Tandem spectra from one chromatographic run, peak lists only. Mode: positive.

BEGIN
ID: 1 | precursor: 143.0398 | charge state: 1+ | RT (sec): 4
120.981 -> 2
120.024 -> 100
102.971 -> 6
102.013 -> 8
97.008 -> 23
84.960 -> 45
78.997 -> 7
END

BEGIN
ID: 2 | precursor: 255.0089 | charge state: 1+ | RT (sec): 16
255.009 -> 18
238.003 -> 3
236.998 -> 100
218.988 -> 6
193.009 -> 10
178.993 -> 5
174.998 -> 9
156.988 -> 4
148.983 -> 4
131.008 -> 50
120.987 -> 30
118.972 -> 9
116.993 -> 3
104.992 -> 29
102.977 -> 5
62.982 -> 35
END

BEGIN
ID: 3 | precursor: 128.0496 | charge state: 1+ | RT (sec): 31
128.050 -> 62
105.003 -> 9
100.024 -> 14
88.969 -> 26
86.993 -> 4
86.964 -> 4
82.014 -> 4
72.938 -> 4
70.958 -> 4
59.895 -> 3
55.935 -> 100
53.039 -> 5
END

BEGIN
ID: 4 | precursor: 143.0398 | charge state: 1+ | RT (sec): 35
143.040 -> 2
120.024 -> 100
102.970 -> 6
102.013 -> 8
97.008 -> 25
84.960 -> 46
78.997 -> 6
60.987 -> 3
END

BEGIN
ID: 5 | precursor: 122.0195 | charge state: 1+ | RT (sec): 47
122.019 -> 100
116.967 -> 1
104.009 -> 2
102.970 -> 2
100.025 -> 3
99.004 -> 5
97.008 -> 28
84.960 -> 12
79.018 -> 1
78.997 -> 6
60.987 -> 1
56.965 -> 1
END

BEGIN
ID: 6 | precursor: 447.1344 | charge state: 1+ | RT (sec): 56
447.135 -> 10
430.107 -> 5
402.113 -> 7
316.060 -> 5
284.071 -> 2
279.066 -> 27
262.058 -> 6
261.055 -> 100
243.044 -> 6
233.060 -> 2
217.066 -> 2
215.049 -> 6
192.033 -> 6
174.023 -> 6
56.965 -> 5
END

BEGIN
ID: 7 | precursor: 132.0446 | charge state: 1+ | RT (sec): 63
132.045 -> 14
122.019 -> 3
117.057 -> 8
115.054 -> 3
113.964 -> 54
108.959 -> 7
90.948 -> 44
90.903 -> 2
72.938 -> 100
END

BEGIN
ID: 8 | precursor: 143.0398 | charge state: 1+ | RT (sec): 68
120.981 -> 2
120.024 -> 100
102.970 -> 7
102.013 -> 8
97.008 -> 26
84.960 -> 47
78.997 -> 8
60.987 -> 3
END

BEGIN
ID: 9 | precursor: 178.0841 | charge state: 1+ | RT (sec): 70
178.084 -> 100
155.975 -> 47
122.961 -> 10
119.050 -> 64
117.044 -> 10
102.948 -> 13
102.921 -> 10
88.022 -> 14
58.066 -> 14
END

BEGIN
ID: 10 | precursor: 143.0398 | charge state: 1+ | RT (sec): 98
120.024 -> 100
102.970 -> 7
102.013 -> 7
97.008 -> 23
84.960 -> 41
78.997 -> 7
60.987 -> 3
END

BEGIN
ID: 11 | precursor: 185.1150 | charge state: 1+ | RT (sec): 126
185.115 -> 27
162.008 -> 3
143.997 -> 14
125.986 -> 10
120.981 -> 3
102.970 -> 14
84.960 -> 100
END

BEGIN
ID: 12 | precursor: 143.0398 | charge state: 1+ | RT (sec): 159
120.024 -> 100
102.970 -> 3
102.013 -> 8
97.008 -> 26
88.023 -> 4
84.960 -> 18
79.018 -> 7
78.997 -> 7
60.987 -> 4
60.958 -> 4
END

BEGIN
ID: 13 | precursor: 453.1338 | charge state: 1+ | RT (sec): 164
453.134 -> 26
411.123 -> 5
365.116 -> 10
282.065 -> 16
264.055 -> 15
246.045 -> 6
238.075 -> 19
221.069 -> 5
220.065 -> 100
202.053 -> 11
191.038 -> 5
150.992 -> 3
120.081 -> 5
116.002 -> 4
114.971 -> 3
109.992 -> 4
100.991 -> 5
97.991 -> 4
END

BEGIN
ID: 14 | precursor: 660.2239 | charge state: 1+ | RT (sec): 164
610.536 -> 6
474.132 -> 6
454.137 -> 21
453.134 -> 80
411.127 -> 7
290.089 -> 5
282.065 -> 7
264.056 -> 8
238.141 -> 5
238.075 -> 32
220.065 -> 100
196.823 -> 5
153.070 -> 5
118.980 -> 5
END

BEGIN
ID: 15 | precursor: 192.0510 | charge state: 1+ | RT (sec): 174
171.032 -> 10
170.035 -> 14
169.052 -> 23
169.035 -> 100
168.056 -> 23
167.056 -> 4
153.021 -> 3
152.024 -> 4
151.042 -> 7
151.024 -> 24
150.045 -> 7
END

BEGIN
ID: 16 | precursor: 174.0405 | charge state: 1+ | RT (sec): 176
169.035 -> 43
159.104 -> 15
151.938 -> 15
150.014 -> 100
149.979 -> 11
132.081 -> 42
123.955 -> 11
122.019 -> 77
END

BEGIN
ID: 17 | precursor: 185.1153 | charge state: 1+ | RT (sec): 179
185.115 -> 54
162.008 -> 8
143.997 -> 11
125.986 -> 3
120.965 -> 4
102.970 -> 18
84.960 -> 100
60.958 -> 3
END

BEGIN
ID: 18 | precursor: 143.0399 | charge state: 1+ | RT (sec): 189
143.040 -> 2
120.024 -> 100
102.970 -> 2
102.013 -> 7
97.008 -> 24
88.023 -> 4
84.960 -> 15
79.018 -> 11
78.997 -> 6
70.013 -> 3
60.987 -> 3
60.958 -> 6
END

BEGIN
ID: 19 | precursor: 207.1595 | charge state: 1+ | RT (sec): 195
143.997 -> 26
125.986 -> 15
120.981 -> 4
102.970 -> 14
84.960 -> 100
END

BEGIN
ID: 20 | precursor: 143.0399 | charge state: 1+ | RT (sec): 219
143.040 -> 2
120.024 -> 100
102.013 -> 8
97.008 -> 25
88.023 -> 8
84.960 -> 13
79.018 -> 20
78.997 -> 7
70.013 -> 3
60.987 -> 4
60.958 -> 7
END

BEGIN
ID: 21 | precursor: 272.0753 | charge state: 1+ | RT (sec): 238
272.075 -> 47
226.034 -> 13
209.135 -> 6
208.131 -> 100
207.118 -> 4
206.116 -> 49
200.018 -> 11
192.045 -> 7
178.084 -> 13
END

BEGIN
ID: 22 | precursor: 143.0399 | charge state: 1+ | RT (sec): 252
143.040 -> 2
120.024 -> 100
102.971 -> 2
102.013 -> 9
97.008 -> 26
88.023 -> 12
84.960 -> 15
79.018 -> 31
78.997 -> 6
70.013 -> 6
60.987 -> 3
60.958 -> 10
56.965 -> 3
END

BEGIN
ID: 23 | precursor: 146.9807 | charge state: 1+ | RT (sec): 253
146.981 -> 4
142.026 -> 3
130.029 -> 4
124.015 -> 69
123.965 -> 100
123.023 -> 10
122.020 -> 24
119.086 -> 3
112.881 -> 2
105.954 -> 4
97.008 -> 6
64.955 -> 9
64.928 -> 23
END

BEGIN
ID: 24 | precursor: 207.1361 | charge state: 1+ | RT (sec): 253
207.136 -> 2
162.008 -> 2
143.997 -> 25
125.986 -> 15
120.981 -> 4
102.971 -> 14
84.960 -> 100
END

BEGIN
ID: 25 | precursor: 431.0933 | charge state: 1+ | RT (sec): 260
431.092 -> 56
286.036 -> 100
254.097 -> 7
245.871 -> 6
226.033 -> 10
194.060 -> 6
191.070 -> 6
168.045 -> 27
157.866 -> 6
154.177 -> 6
END

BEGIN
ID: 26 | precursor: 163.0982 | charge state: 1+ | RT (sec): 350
163.098 -> 70
141.051 -> 4
140.973 -> 15
140.030 -> 31
139.983 -> 16
131.975 -> 17
123.079 -> 5
123.056 -> 3
121.958 -> 13
121.065 -> 3
118.035 -> 35
113.964 -> 37
111.023 -> 3
105.034 -> 7
100.025 -> 100
82.014 -> 24
72.938 -> 7
63.053 -> 3
END

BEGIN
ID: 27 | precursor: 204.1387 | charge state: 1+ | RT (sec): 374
204.138 -> 39
154.990 -> 8
139.982 -> 4
131.974 -> 39
121.957 -> 2
113.964 -> 100
90.948 -> 2
72.938 -> 9
END

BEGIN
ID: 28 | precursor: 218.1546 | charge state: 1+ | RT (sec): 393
218.154 -> 100
153.937 -> 17
135.926 -> 4
END

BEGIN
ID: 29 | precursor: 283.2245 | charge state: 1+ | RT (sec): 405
283.224 -> 100
237.115 -> 6
175.002 -> 6
151.995 -> 5
99.989 -> 5
END

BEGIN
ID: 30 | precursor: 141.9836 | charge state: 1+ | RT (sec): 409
120.024 -> 7
118.967 -> 20
88.023 -> 45
79.018 -> 100
75.100 -> 3
74.097 -> 3
72.937 -> 3
70.013 -> 23
61.008 -> 3
60.958 -> 6
59.931 -> 5
56.965 -> 9
END

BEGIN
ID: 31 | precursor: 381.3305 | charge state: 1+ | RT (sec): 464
381.330 -> 100
291.702 -> 6
155.134 -> 6
145.043 -> 13
129.048 -> 12
END

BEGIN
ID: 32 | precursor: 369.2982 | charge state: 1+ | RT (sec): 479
369.298 -> 100
348.833 -> 6
139.080 -> 6
100.056 -> 5
76.034 -> 5
END

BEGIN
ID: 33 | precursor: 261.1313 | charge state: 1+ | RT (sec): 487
261.131 -> 100
141.997 -> 6
121.006 -> 6
71.044 -> 5
62.982 -> 4
END

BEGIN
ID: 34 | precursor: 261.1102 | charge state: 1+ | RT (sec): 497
261.108 -> 100
243.113 -> 20
190.129 -> 19
125.860 -> 23
END

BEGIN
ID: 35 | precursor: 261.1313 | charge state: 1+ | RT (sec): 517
261.131 -> 100
87.907 -> 4
68.888 -> 4
END

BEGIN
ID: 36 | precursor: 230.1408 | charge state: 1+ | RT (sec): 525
230.143 -> 100
148.087 -> 13
58.066 -> 12
END

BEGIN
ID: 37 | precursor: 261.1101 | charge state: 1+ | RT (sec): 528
261.109 -> 100
152.097 -> 22
62.007 -> 19
58.066 -> 28
END

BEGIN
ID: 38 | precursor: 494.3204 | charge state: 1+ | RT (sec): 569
437.058 -> 8
421.230 -> 32
366.171 -> 9
365.168 -> 100
327.154 -> 7
309.104 -> 63
309.073 -> 7
253.043 -> 82
57.070 -> 34
END

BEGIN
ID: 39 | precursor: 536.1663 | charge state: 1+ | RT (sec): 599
415.037 -> 9
359.029 -> 8
344.977 -> 13
300.062 -> 12
299.062 -> 100
283.030 -> 6
281.051 -> 12
239.095 -> 9
225.043 -> 7
223.064 -> 5
221.085 -> 3
168.056 -> 2
167.056 -> 44
149.045 -> 18
91.057 -> 23
73.047 -> 12
END

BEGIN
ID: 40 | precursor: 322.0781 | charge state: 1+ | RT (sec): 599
300.062 -> 17
299.062 -> 100
283.031 -> 17
281.053 -> 13
277.881 -> 2
267.000 -> 2
END

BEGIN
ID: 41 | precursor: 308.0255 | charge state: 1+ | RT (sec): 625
303.019 -> 7
285.009 -> 100
268.979 -> 25
267.999 -> 7
262.993 -> 40
244.982 -> 96
158.970 -> 24
140.959 -> 35
68.983 -> 5
END

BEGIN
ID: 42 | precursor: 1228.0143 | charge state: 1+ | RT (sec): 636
933.685 -> 4
591.680 -> 4
565.568 -> 31
525.772 -> 4
327.338 -> 25
311.313 -> 5
310.310 -> 87
309.328 -> 33
299.308 -> 26
282.279 -> 100
281.294 -> 33
102.065 -> 3
85.072 -> 3
END

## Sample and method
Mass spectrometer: Q Exactive
This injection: method: C18 reversed-phase UHPLC, Q Exactive, LC-MS/MS; material: Sigma chemical standard mixture; run type: standard
Data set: ONR - Primary - Standards
Keywords: metabolomics, ONR, SEED, Standards
Repository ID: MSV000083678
